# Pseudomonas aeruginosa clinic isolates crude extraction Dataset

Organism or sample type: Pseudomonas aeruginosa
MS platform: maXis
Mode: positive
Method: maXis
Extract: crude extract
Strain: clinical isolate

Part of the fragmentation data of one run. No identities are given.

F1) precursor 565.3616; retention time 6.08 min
mz,intensity
220.915,40
272.193,223
273.065,42
273.195,79
274.197,65
288.188,178
289.188,186
289.820,39
290.195,75
292.154,76
294.175,999
295.177,186
296.192,216
297.196,40
298.206,218
312.188,75
345.026,41
352.810,40
391.907,41
395.480,41
436.792,49
511.156,41

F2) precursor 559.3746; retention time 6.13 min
mz,intensity
123.116,96
158.877,92
173.083,82
221.137,88
260.154,128
270.180,213
271.186,154
272.193,999
273.197,228
284.196,128
285.195,155
286.171,167
286.209,452
288.188,669
289.186,141
298.209,183
299.217,86
302.211,105
395.467,77
404.470,78
480.480,79
532.294,81

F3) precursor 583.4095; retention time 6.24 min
mz,intensity
270.178,28
272.193,27
284.193,325
285.198,59
286.170,27
286.208,561
287.211,103
288.192,26
296.193,50
297.197,22
298.209,999
299.212,242
300.188,36
300.214,37
314.203,39

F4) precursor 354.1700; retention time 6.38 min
mz,intensity
110.101,68
129.048,76
129.097,66
140.053,69
171.064,73
182.968,69
185.084,70
187.037,64
194.905,76
231.081,77
261.106,69
265.243,161
275.988,64
276.927,109
296.289,118
308.937,66
312.291,73
312.896,68
313.881,74
336.315,999
337.321,304
347.728,66

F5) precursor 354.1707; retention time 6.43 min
mz,intensity
114.091,144
160.073,118
185.076,209
195.056,110
200.077,127
203.014,172
203.062,117
213.002,112
213.032,113
227.050,139
227.090,179
227.134,117
230.927,110
241.077,117
245.097,281
296.286,125
301.130,113
303.312,115
312.175,112
336.316,999
337.324,259
338.324,149

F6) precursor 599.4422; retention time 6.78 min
mz,intensity
134.975,43
190.044,38
225.958,45
238.920,36
297.157,39
298.169,36
298.208,356
299.211,97
300.224,999
300.891,36
301.229,303
311.342,40
314.206,38
324.223,41
382.825,41
424.168,38
424.312,49
472.227,41
515.216,37
538.669,36
543.755,37
559.413,44

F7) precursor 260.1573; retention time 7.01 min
mz,intensity
146.057,93
147.063,223
158.053,167
159.064,102
165.067,63
172.068,117
173.075,127
175.057,937
176.060,131
184.068,80
186.049,72
188.066,174
189.074,141
198.915,80
200.103,102
200.919,244
212.912,101
216.927,116
234.936,124
254.956,113
258.180,128
260.157,999

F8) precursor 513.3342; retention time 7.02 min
mz,intensity
256.159,40
257.169,34
260.156,47
273.903,32
301.085,46
301.127,54
312.182,36
327.106,31
354.272,71
355.272,62
360.363,31
369.130,28
379.466,28
385.183,70
468.535,28
493.315,28
495.288,178
496.289,64
497.302,300
498.310,129
511.315,63
513.334,999

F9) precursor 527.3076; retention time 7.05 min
mz,intensity
169.041,39
187.053,74
211.124,393
212.129,37
242.142,36
244.165,90
260.159,52
268.158,41
270.176,42
357.179,376
358.181,112
368.241,36
381.251,543
382.253,147
383.251,48
385.181,41
411.194,102
413.214,51
439.228,56
509.300,72
525.338,66
527.305,999

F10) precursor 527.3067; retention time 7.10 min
mz,intensity
187.053,72
209.081,39
211.124,294
212.125,39
244.160,57
245.162,42
260.157,52
268.162,55
270.175,68
271.176,39
288.188,51
357.180,422
358.183,90
381.250,631
382.252,138
399.198,46
411.198,98
509.306,192
510.308,56
511.323,43
525.334,184
527.306,999

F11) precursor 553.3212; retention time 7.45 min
mz,intensity
211.123,175
260.149,90
268.154,104
272.192,131
280.917,61
284.160,75
286.174,84
296.185,72
357.179,391
358.182,80
359.188,85
380.284,69
396.270,65
407.261,307
408.266,104
409.274,61
410.786,56
536.331,63
537.334,131
538.332,70
551.344,84
553.321,999

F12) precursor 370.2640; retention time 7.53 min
mz,intensity
143.849,66
145.908,75
159.064,188
162.049,85
163.011,62
169.131,65
172.068,125
186.095,73
203.031,62
209.041,69
232.932,61
256.159,66
265.995,63
273.854,75
282.178,71
316.898,89
341.231,64
351.872,69
352.253,118
354.271,84
354.875,66
370.261,999

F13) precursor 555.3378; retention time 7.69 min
mz,intensity
211.126,167
239.156,53
260.159,135
261.154,69
270.174,90
272.201,57
286.167,78
296.199,57
297.199,55
298.209,65
309.716,55
327.106,69
337.351,54
357.177,251
358.183,140
409.283,166
512.357,59
535.309,63
537.333,61
538.339,57
553.368,145
555.336,999

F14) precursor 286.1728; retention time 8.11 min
mz,intensity
135.999,86
146.058,127
159.061,146
161.046,84
162.051,85
170.053,84
171.067,123
172.070,162
174.048,132
175.058,985
176.061,117
186.049,999
187.052,98
188.065,345
189.074,116
198.079,120
201.071,109
202.079,241
203.908,86
216.096,116
284.197,117
286.172,589

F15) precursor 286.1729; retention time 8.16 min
mz,intensity
119.887,99
147.064,171
159.062,291
172.071,150
173.077,115
174.050,163
175.057,892
176.065,152
184.068,127
186.049,999
187.054,140
188.064,260
189.076,124
200.063,122
201.070,122
202.082,163
203.083,102
218.904,112
228.091,165
248.292,107
256.878,103
286.172,787

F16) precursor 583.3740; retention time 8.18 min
mz,intensity
126.919,48
244.014,47
244.162,61
269.131,61
272.192,71
286.173,132
288.187,97
289.186,88
384.836,47
396.274,47
413.216,62
424.316,53
439.230,78
440.241,53
442.250,57
447.793,50
563.343,143
565.364,999
566.367,380
567.371,94
581.356,102
583.369,105

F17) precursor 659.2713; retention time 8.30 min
mz,intensity
183.054,76
240.935,75
244.163,82
307.190,101
313.216,74
313.272,74
372.754,70
389.258,75
390.896,73
392.163,67
435.085,75
461.308,78
476.204,69
521.301,91
542.749,76
546.183,78
554.774,73
578.733,69
615.898,76
629.542,84
640.389,73
659.271,999

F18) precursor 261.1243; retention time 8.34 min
mz,intensity
81.041,121
94.913,103
105.030,101
105.053,86
110.979,90
116.046,97
133.880,83
146.053,117
147.060,135
157.087,90
175.010,89
175.058,999
176.065,230
180.991,97
188.066,216
189.082,221
200.928,89
214.116,101
217.068,118
236.939,148
236.975,93
254.949,85

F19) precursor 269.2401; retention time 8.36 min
mz,intensity
95.085,232
97.067,303
100.973,330
101.969,232
107.082,294
123.116,254
143.990,272
159.067,999
172.068,914
173.080,250
175.052,245
183.062,241
184.073,642
189.119,268
197.117,299
200.108,334
201.075,281
212.909,303
216.933,245
225.139,277
241.105,321
242.144,236

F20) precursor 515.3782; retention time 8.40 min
mz,intensity
129.018,160
182.990,143
187.843,143
233.121,155
245.169,149
257.238,220
258.141,260
258.252,143
260.158,999
274.124,153
304.102,170
307.100,134
315.215,134
319.261,139
330.243,139
340.357,147
370.232,139
400.160,134
439.719,170
477.250,145
513.332,252
515.378,581

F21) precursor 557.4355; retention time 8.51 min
mz,intensity
112.024,539
173.077,94
223.044,384
245.152,999
246.157,126
267.164,88
270.176,227
274.172,110
276.152,257
299.214,98
301.202,231
302.206,101
338.364,92
342.221,106
359.247,106
378.279,350
378.782,338
415.256,180
416.266,111
429.246,93
524.449,89
555.341,156

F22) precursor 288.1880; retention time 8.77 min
mz,intensity
93.898,79
114.057,80
146.056,322
147.061,81
154.194,83
162.050,83
174.053,81
175.058,603
176.060,192
186.050,566
187.050,160
188.066,346
189.069,148
194.870,75
201.070,127
201.230,79
202.084,167
214.086,75
246.141,76
286.170,358
286.208,78
288.188,999

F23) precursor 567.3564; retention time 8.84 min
mz,intensity
135.109,71
159.048,76
181.165,77
225.883,79
226.948,134
242.735,74
269.171,82
277.169,999
278.170,278
279.183,253
279.232,71
286.168,102
288.184,141
298.209,112
327.151,539
328.150,159
329.166,264
330.171,130
473.231,73
482.295,82
548.420,102
565.385,86

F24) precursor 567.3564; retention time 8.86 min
mz,intensity
116.084,43
139.959,41
151.142,41
158.960,57
226.949,96
246.003,44
269.184,42
277.170,999
278.174,262
279.183,156
280.187,51
281.293,39
288.185,94
298.205,72
314.201,51
327.150,553
328.150,103
329.165,214
330.170,53
451.471,41
460.796,65
564.452,41

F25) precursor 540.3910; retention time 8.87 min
mz,intensity
115.094,64
135.112,49
147.999,50
163.148,55
171.944,59
251.161,56
254.978,61
260.157,999
261.162,196
261.196,56
262.160,84
288.186,70
289.193,100
300.909,67
310.904,55
393.803,52
395.439,51
395.965,51
405.165,58
525.438,55
538.411,135
540.398,53

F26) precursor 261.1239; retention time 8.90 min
mz,intensity
93.067,99
130.998,95
146.014,86
148.067,110
154.834,109
155.060,101
158.051,172
159.008,92
159.063,103
163.822,95
175.059,999
176.066,187
187.051,95
188.065,264
190.085,99
193.083,150
202.080,127
214.115,99
218.110,110
224.871,103
247.118,107
261.120,208

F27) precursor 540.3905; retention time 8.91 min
mz,intensity
142.070,46
188.102,38
203.176,36
246.145,58
255.881,44
260.157,999
261.162,164
262.165,111
286.173,78
288.190,88
314.202,34
326.250,34
345.225,37
360.880,36
386.981,35
391.250,42
395.469,54
424.455,40
451.467,71
520.384,35
523.379,48
538.405,56

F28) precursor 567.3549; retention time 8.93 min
mz,intensity
126.169,41
158.960,53
169.074,38
172.845,36
205.148,41
226.946,84
242.785,38
244.157,52
277.170,999
278.173,133
279.126,39
279.188,52
286.170,108
288.188,89
313.171,52
314.201,67
315.209,54
326.142,44
327.152,785
328.155,178
329.155,105
567.355,85

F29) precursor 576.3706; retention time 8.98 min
mz,intensity
127.139,62
144.074,61
156.181,69
167.133,59
186.048,59
188.100,58
190.033,58
205.174,67
207.207,66
227.200,77
277.087,88
288.191,67
417.290,65
518.159,69
518.299,59
534.164,88
557.511,60
560.783,73
561.508,61
573.336,66
573.390,62
576.373,999

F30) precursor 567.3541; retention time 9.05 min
mz,intensity
151.891,28
226.948,117
244.163,80
270.173,40
272.192,85
277.171,999
278.173,224
279.184,132
280.189,49
284.143,29
286.172,73
288.182,67
313.172,49
322.856,29
327.151,554
328.156,87
329.165,95
330.182,55
424.476,39
438.036,29
532.340,52
567.358,76
